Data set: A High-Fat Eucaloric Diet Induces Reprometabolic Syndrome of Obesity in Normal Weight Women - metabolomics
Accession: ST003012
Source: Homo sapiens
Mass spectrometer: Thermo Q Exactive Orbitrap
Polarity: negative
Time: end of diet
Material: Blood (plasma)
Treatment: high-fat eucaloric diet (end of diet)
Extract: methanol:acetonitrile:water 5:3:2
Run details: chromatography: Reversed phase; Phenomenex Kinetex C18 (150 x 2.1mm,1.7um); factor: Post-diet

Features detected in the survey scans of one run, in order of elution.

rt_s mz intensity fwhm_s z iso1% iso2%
96 800.959 3.3e4 5 - - -
96 771.972 2.5e4 4 - - -
96 814.974 2.1e4 2 - - -
96 196.992 1.9e4 4 - - -
96 156.004 1.8e4 2 - - -
96 840.914 1.7e4 3 - - -
96 141.020 1.5e5 7 1 13 14
96 195.992 7.1e4 12 - - -
96 124.000 5.9e4 9 - - -
96 404.004 5.4e4 5 - - -
96 458.969 5.0e4 5 - - -
96 742.939 4.8e4 5 - - -
96 772.928 4.7e4 6 - - -
96 593.951 3.2e4 6 - - -
96 473.950 2.2e4 5 - - -
96 370.956 1.9e4 4 - - -
97 568.965 1.6e5 4 - - -
97 650.968 8.9e4 4 - - -
97 718.956 8.3e4 5 - - -
97 660.936 7.5e4 8 - - -
97 414.962 5.7e4 6 - - -
97 474.944 4.3e4 3 - - -
97 157.011 3.9e4 17 - - -
97 494.950 3.6e4 5 - - -
97 630.923 3.4e4 5 - - -
97 868.947 2.4e4 4 - - -
97 698.911 2.4e4 6 - - -
97 748.945 1.9e4 2 - - -
97 238.994 2.5e5 6 - - -
97 636.953 1.4e5 4 - - -
97 676.910 5.6e4 4 - - -
97 278.987 4.8e4 6 - - -
97 141.063 2.9e4 7 - - -
97 528.916 2.4e4 3 - - -
97 616.908 2.3e4 10 - - -
97 442.957 4.0e5 6 - - -
97 404.959 2.6e5 5 1 9 15
97 510.944 2.4e5 6 - - -
97 472.946 2.4e5 4 - - -
97 428.941 2.4e5 6 - - -
97 540.934 2.0e5 5 1 11 19
97 554.949 1.9e5 5 1 13 17
97 486.962 1.9e5 5 1 16 16
97 458.931 1.8e5 4 - - -
97 622.937 1.6e5 5 - - -
97 418.975 1.4e5 4 - - -
97 496.929 1.3e5 5 - - -
97 578.932 1.2e5 5 - - -
97 336.972 1.1e5 5 - - -
97 346.974 1.0e5 5 - - -
97 608.922 9.4e4 5 - - -
97 500.978 8.7e4 5 - - -
97 690.925 8.0e4 4 - - -
97 594.906 7.8e4 3 - - -
97 564.916 6.1e4 4 - - -
97 624.895 5.5e4 4 - - -
97 548.921 5.2e4 2 - - -
97 428.976 5.2e4 6 - - -
97 526.957 5.1e4 5 - - -
97 502.936 5.1e4 4 - - -
97 392.941 4.8e4 4 - - -
97 646.920 4.8e4 6 - - -
97 706.899 4.4e4 4 - - -
97 720.915 4.3e4 4 - - -
97 512.941 4.1e4 5 - - -
97 584.939 4.0e4 3 - - -
97 758.913 3.8e4 5 - - -
97 480.934 3.7e4 5 - - -
97 734.931 3.6e4 4 - - -
97 534.906 3.5e4 4 - - -
97 662.895 3.3e4 4 - - -
97 692.883 2.9e4 2 - - -
97 744.897 2.8e4 2 - - -
97 412.946 2.8e4 3 - - -
97 460.927 2.7e4 4 - - -
97 802.918 2.7e4 2 - - -
97 624.937 2.4e4 4 - - -
97 666.942 2.4e4 2 - - -
97 482.949 2.3e4 4 - - -
97 632.882 2.2e4 3 - - -
97 578.911 2.2e4 5 - - -
97 314.970 2.1e4 2 - - -
97 226.976 2.1e4 4 - - -
97 646.897 2.0e4 2 - - -
97 610.920 1.7e4 2 - - -
98 526.918 1.4e5 5 - - -
98 482.913 5.7e4 4 - - -
98 570.924 5.6e4 5 - - -
98 652.927 5.5e4 4 - - -
98 638.911 5.5e4 3 - - -
98 496.965 2.5e4 4 - - -
98 788.902 2.1e4 4 - - -
98 564.895 3.4e4 4 - - -
99 346.938 3.2e5 4 1 6 24
99 390.943 2.7e5 5 - - -
99 444.915 1.4e5 4 - - -
99 414.926 1.1e5 4 - - -
99 332.959 1.1e5 4 - - -
99 512.902 1.0e5 4 - - -
99 556.908 8.3e4 3 - - -
